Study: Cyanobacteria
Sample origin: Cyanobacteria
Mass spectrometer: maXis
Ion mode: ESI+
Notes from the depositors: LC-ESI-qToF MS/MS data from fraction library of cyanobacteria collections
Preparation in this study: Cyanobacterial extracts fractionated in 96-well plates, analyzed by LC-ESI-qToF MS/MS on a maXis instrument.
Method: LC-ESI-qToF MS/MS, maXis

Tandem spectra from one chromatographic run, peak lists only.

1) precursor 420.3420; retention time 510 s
420.346;1000
249.204;325
278.211;207
402.331;207
264.199;177
403.340;168
250.211;153
248.198;142
220.164;140
378.197;98

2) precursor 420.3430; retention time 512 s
420.342;1000
290.206;926
291.210;314
249.208;238
417.319;150
278.203;142
353.267;115
158.909;108
318.239;94
354.687;94

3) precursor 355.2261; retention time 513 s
355.228;1000
331.300;118
288.918;76
353.276;64
353.290;64
287.198;54
220.927;53
343.863;52
267.122;51
232.897;44

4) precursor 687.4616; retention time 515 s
355.227;1000
356.233;163
357.227;129
685.401;67
599.045;61
297.090;53
358.235;52
659.182;45
400.265;44
220.908;42

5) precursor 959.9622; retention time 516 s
959.970;1000
850.783;107
957.989;96
226.946;95
900.889;78
317.212;76
131.067;74
766.756;74
955.601;74
755.286;71

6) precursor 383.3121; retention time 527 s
383.312;1000
144.050;70
351.165;63
350.223;58
339.822;54
366.156;50
335.659;49
339.965;49
291.970;48
146.898;47

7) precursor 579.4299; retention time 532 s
301.212;1000
579.432;882
302.214;288
303.215;53
239.241;37
576.340;35
350.173;34
370.166;34
236.168;32
261.218;31

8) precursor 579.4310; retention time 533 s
301.210;1000
579.431;817
302.213;329
577.353;99
303.223;66
163.934;57
109.104;48
334.253;48
447.303;48
390.866;47

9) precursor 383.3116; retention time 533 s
383.312;1000
295.195;176
331.215;161
313.203;117
314.204;56
296.198;41
381.293;39
259.211;32
301.207;31
166.012;29

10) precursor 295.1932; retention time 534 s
257.244;1000
239.237;208
103.076;142
275.256;124
295.194;70
158.966;55
123.014;52
240.238;49
135.111;46
257.139;45

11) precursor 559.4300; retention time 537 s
559.433;1000
301.212;789
302.215;241
481.289;31
303.218;28
557.347;23
556.374;22
313.268;20
194.146;19
377.172;19

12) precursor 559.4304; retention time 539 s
559.432;1000
301.212;992
302.213;265
319.225;42
288.922;33
263.262;29
492.314;29
303.214;28
341.994;28
185.143;27

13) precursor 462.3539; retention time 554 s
168.068;1000
460.294;606
460.769;575
427.222;553
262.310;532
273.165;532
381.301;521
138.058;511
140.071;500
447.328;479

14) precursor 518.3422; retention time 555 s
518.347;1000
276.085;233
208.054;125
148.036;97
221.064;81
516.369;73
507.506;62
500.329;60
316.886;54
221.095;49

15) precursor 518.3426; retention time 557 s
518.350;1000
208.053;389
276.081;286
451.191;276
498.481;271
250.058;261
214.929;256
515.352;256
207.094;241
431.420;241

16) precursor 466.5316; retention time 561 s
466.535;1000
464.311;21
242.282;20
434.255;16
404.773;16
430.808;16
167.114;15
304.252;14
225.186;14
259.924;14

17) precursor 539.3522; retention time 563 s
539.352;1000
181.046;502
537.340;442
498.485;185
182.048;152
536.582;125
536.610;120
537.248;104
521.347;102
184.893;94

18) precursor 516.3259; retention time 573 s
516.329;1000
274.066;235
219.052;180
206.044;179
275.067;164
498.322;158
499.327;122
279.125;88
188.106;79
513.295;79

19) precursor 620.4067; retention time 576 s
620.409;1000
617.931;115
617.408;77
226.950;76
609.404;60
618.427;57
402.302;53
430.916;53
483.766;51
107.973;50

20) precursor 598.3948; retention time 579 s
598.397;1000
595.375;78
595.907;55
362.932;55
596.379;45
587.899;45
117.054;38
534.358;38
199.120;37
594.862;36

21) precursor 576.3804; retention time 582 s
576.385;1000
574.459;133
573.444;88
538.304;86
528.234;84
441.345;83
276.167;75
506.844;75
474.013;72
362.924;70

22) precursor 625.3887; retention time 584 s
625.390;1000
548.862;124
591.362;115
244.166;113
226.946;111
288.923;111
554.371;109
571.350;107
420.880;102
585.346;102

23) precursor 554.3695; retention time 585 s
554.370;1000
552.406;89
551.350;87
539.999;50
552.852;42
552.362;40
551.305;38
298.306;32
543.385;32
194.119;31

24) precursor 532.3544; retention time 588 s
532.354;1000
496.310;121
400.814;117
429.285;117
168.980;110
530.358;108
123.941;106
530.257;104
90.976;102
362.933;102

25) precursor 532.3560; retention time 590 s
532.358;1000
521.865;64
530.375;52
240.084;43
515.353;33
521.365;32
379.887;29
254.138;27
226.948;26
326.870;26

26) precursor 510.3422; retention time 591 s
508.579;1000
510.345;704
508.364;115
508.275;104
208.063;99
373.709;99
484.980;97
270.319;95
301.149;93
507.878;90

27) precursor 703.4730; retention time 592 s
703.473;1000
430.918;257
362.925;175
226.949;168
498.905;156
349.204;121
391.250;119
686.425;119
566.903;114
700.752;110

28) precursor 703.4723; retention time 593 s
703.472;1000
391.244;72
392.245;66
701.459;63
158.967;61
430.903;44
391.182;38
414.693;37
166.176;35
226.954;34

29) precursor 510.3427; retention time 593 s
510.343;1000
508.579;528
507.328;145
499.335;94
508.394;75
306.906;70
227.957;64
210.127;62
479.285;60
464.514;53

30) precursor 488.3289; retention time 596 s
488.330;1000
477.495;122
351.721;111
315.154;102
351.210;98
456.765;98
373.228;96
179.112;93
210.109;89
226.948;89
